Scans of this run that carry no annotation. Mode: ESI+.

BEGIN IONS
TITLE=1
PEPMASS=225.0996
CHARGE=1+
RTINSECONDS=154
119.0013 70
137.0117 435
146.9960 104
155.0223 132
165.0063 612
194.8984 53
221.0565 62
225.0994 999
END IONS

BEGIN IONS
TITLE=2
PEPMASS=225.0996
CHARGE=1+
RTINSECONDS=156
119.0013 100
137.0117 999
155.0225 224
165.0067 52
221.0794 54
END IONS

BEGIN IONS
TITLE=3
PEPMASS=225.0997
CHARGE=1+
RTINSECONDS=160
81.0084 55
119.0014 194
137.0117 999
155.0223 296
165.0065 66
221.0673 79
END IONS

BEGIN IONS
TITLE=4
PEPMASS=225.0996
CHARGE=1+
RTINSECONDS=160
59.9882 32
134.9893 27
137.0118 126
146.9962 58
165.0065 624
183.0174 36
225.0994 999
END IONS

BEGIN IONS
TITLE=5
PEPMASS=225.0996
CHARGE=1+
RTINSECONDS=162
62.0184 37
66.9782 30
101.9148 28
137.0111 59
146.9959 119
165.0066 554
183.0169 52
225.0999 999
END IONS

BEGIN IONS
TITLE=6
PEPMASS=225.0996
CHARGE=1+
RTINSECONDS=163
63.9626 30
73.9057 30
89.9923 29
137.0116 119
146.9958 131
165.0063 673
183.0166 40
225.0995 999
END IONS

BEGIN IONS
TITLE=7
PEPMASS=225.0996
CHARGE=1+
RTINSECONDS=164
137.0118 183
146.9959 73
165.0066 842
183.0173 76
225.0995 999
END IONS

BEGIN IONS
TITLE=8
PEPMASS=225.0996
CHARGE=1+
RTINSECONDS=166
52.0178 41
62.0187 52
137.0120 112
146.9966 108
165.0063 929
173.0411 68
183.0173 57
221.0697 67
225.1001 999
END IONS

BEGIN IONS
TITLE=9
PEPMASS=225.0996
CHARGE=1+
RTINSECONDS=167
66.0434 46
119.0011 51
137.0121 212
165.0067 762
183.0157 70
225.0997 999
END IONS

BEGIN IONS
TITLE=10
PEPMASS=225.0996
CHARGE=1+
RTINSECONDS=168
62.9478 53
87.0439 55
114.0768 48
137.0114 208
146.9962 103
165.0064 952
183.0175 83
225.0992 999
END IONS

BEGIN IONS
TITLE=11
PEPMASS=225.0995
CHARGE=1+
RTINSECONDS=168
75.9058 58
137.0116 124
146.9952 176
165.0068 999
225.0995 649
END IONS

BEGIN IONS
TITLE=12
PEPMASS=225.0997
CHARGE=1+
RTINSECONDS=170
90.0251 54
103.0108 45
137.0115 98
146.9962 113
156.9741 54
165.0067 999
183.0176 84
225.0996 647
END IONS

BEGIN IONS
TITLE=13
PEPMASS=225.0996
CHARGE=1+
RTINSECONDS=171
62.0185 60
124.0804 62
137.0120 126
146.9959 208
155.0218 57
165.0066 999
225.0995 525
END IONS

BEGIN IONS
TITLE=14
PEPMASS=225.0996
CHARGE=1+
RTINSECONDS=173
137.0116 110
146.9956 105
165.0063 999
225.0999 531
END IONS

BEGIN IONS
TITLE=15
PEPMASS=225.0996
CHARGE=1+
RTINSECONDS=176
70.0339 52
137.0112 96
146.9961 112
161.8878 65
165.0065 999
165.1338 59
183.0182 75
225.0994 301
END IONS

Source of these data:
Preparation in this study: LC-accurate mass MS/MS in positive ESI mode with a PFP column; mixtures of compound standards.
Material: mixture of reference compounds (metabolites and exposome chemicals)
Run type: standard
Method: positive ESI, PFP column
Title: 2022 CASMI Contest - Raw Data
Tags: CASMI Metabolomics
